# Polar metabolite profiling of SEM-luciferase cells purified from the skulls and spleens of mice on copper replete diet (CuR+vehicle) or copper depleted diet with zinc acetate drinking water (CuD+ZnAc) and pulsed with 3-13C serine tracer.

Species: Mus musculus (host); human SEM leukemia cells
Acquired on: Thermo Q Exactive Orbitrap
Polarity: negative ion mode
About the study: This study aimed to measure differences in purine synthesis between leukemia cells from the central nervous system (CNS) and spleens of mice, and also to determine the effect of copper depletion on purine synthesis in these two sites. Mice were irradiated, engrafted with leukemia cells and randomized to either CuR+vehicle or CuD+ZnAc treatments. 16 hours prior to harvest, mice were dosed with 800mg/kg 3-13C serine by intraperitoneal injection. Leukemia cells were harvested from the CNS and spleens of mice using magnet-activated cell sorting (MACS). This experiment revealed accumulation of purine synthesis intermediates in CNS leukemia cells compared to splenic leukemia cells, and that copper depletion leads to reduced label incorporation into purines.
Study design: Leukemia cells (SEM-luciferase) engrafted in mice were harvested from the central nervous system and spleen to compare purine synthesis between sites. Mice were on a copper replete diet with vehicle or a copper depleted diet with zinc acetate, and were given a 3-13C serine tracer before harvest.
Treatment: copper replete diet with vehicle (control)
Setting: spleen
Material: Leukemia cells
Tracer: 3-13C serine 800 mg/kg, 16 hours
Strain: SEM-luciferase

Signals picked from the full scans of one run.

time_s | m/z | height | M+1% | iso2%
635 | 800.006 | 1.2e6 | - | -
635 | 282.463 | 1.0e6 | 24 | -
635 | 565.963 | 9.6e5 | 53 | -
635 | 533.207 | 8.9e5 | - | -
635 | 367.488 | 7.7e5 | - | -
635 | 311.470 | 6.9e5 | - | -
635 | 469.972 | 6.0e5 | - | -
635 | 519.192 | 5.9e5 | - | -
635 | 445.005 | 4.9e5 | - | -
635 | 587.484 | 4.8e5 | - | -
635 | 126.499 | 4.7e5 | - | -
635 | 931.966 | 3.9e5 | - | -
635 | 396.043 | 3.7e5 | - | -
635 | 500.974 | 3.4e5 | - | -
635 | 933.023 | 3.4e5 | - | -
635 | 647.920 | 2.1e5 | - | -
637 | 909.997 | 2.2e6 | 31 | -
637 | 869.054 | 1.6e6 | 32 | -
637 | 180.522 | 1.3e6 | - | -
637 | 154.015 | 1.2e6 | - | -
637 | 770.477 | 1.1e6 | 73 | -
637 | 267.036 | 8.1e5 | - | -
637 | 563.936 | 7.1e5 | 52 | -
637 | 200.994 | 6.9e5 | - | -
637 | 164.029 | 5.2e5 | - | -
637 | 476.991 | 5.0e5 | - | -
637 | 547.222 | 4.5e5 | - | -
637 | 276.981 | 4.1e5 | - | -
637 | 115.040 | 3.9e5 | - | -
637 | 698.507 | 3.9e5 | - | -
637 | 732.052 | 3.8e5 | - | -
637 | 333.020 | 3.6e5 | - | -
637 | 182.976 | 3.3e5 | - | -
637 | 447.993 | 3.0e5 | - | -
637 | 466.003 | 2.1e5 | - | -
638 | 323.030 | 4.1e6 | - | -
638 | 362.042 | 2.5e6 | - | -
638 | 545.970 | 2.0e6 | - | -
638 | 528.460 | 1.6e6 | 39 | -
638 | 264.976 | 1.2e6 | 35 | -
638 | 408.060 | 6.8e5 | - | -
638 | 281.965 | 5.6e5 | - | -
638 | 577.451 | 4.7e5 | - | -
638 | 718.978 | 4.6e5 | - | -
638 | 570.075 | 4.1e5 | - | -
638 | 576.949 | 3.5e5 | - | -
638 | 312.966 | 3.0e5 | - | -
638 | 383.048 | 2.9e5 | - | -
638 | 240.052 | 2.8e5 | - | -
638 | 445.066 | 2.7e5 | - | -
638 | 189.022 | 2.6e5 | - | -
638 | 237.125 | 2.3e5 | - | -
639 | 309.047 | 1.8e6 | - | -
639 | 359.990 | 1.0e6 | - | -
639 | 781.463 | 1.0e6 | 93 | -
639 | 286.479 | 6.6e5 | - | -
639 | 293.487 | 6.4e5 | - | -
639 | 78.957 | 5.5e5 | - | -
639 | 571.968 | 5.4e5 | - | -
639 | 282.085 | 3.8e5 | - | -
639 | 135.971 | 2.6e5 | - | -
639 | 106.023 | 2.4e5 | - | -
639 | 726.956 | 2.1e5 | - | -
639 | 520.195 | 2.1e5 | - | -
640 | 465.478 | 2.1e6 | 54 | -
640 | 506.020 | 1.6e6 | - | -
640 | 372.004 | 1.1e6 | - | -
640 | 587.982 | 1.0e6 | - | -
640 | 424.979 | 7.4e5 | - | -
640 | 744.088 | 6.9e5 | 43 | -
640 | 704.005 | 5.6e5 | - | -
640 | 353.010 | 3.9e5 | - | -
640 | 506.051 | 3.6e5 | - | -
640 | 689.060 | 3.1e5 | - | -
640 | 766.059 | 2.8e5 | - | -
641 | 272.001 | 9.6e5 | - | -
641 | 549.940 | 8.1e5 | - | -
641 | 371.540 | 7.3e5 | - | -
641 | 290.968 | 5.3e5 | - | -
641 | 324.033 | 4.4e5 | - | -
641 | 353.053 | 4.3e5 | - | -
641 | 351.498 | 3.7e5 | - | -
641 | 365.044 | 3.4e5 | - | -
641 | 460.029 | 3.1e5 | - | -
642 | 89.025 | 1.6e6 | - | -
642 | 308.979 | 1.0e6 | - | -
642 | 461.059 | 8.4e5 | - | -
642 | 211.002 | 5.4e5 | - | -
642 | 226.182 | 3.3e5 | - | -
642 | 254.992 | 2.9e5 | - | -
642 | 73.030 | 2.7e5 | - | -
642 | 384.034 | 2.6e5 | - | -
643 | 158.010 | 4.2e5 | - | -
643 | 609.090 | 4.0e5 | - | -
643 | 197.019 | 3.5e5 | - | -
643 | 445.054 | 2.8e5 | - | -
643 | 208.986 | 2.6e5 | - | -
643 | 868.300 | 2.5e5 | - | -
645 | 164.072 | 2.9e5 | - | -
645 | 521.061 | 2.8e5 | - | -
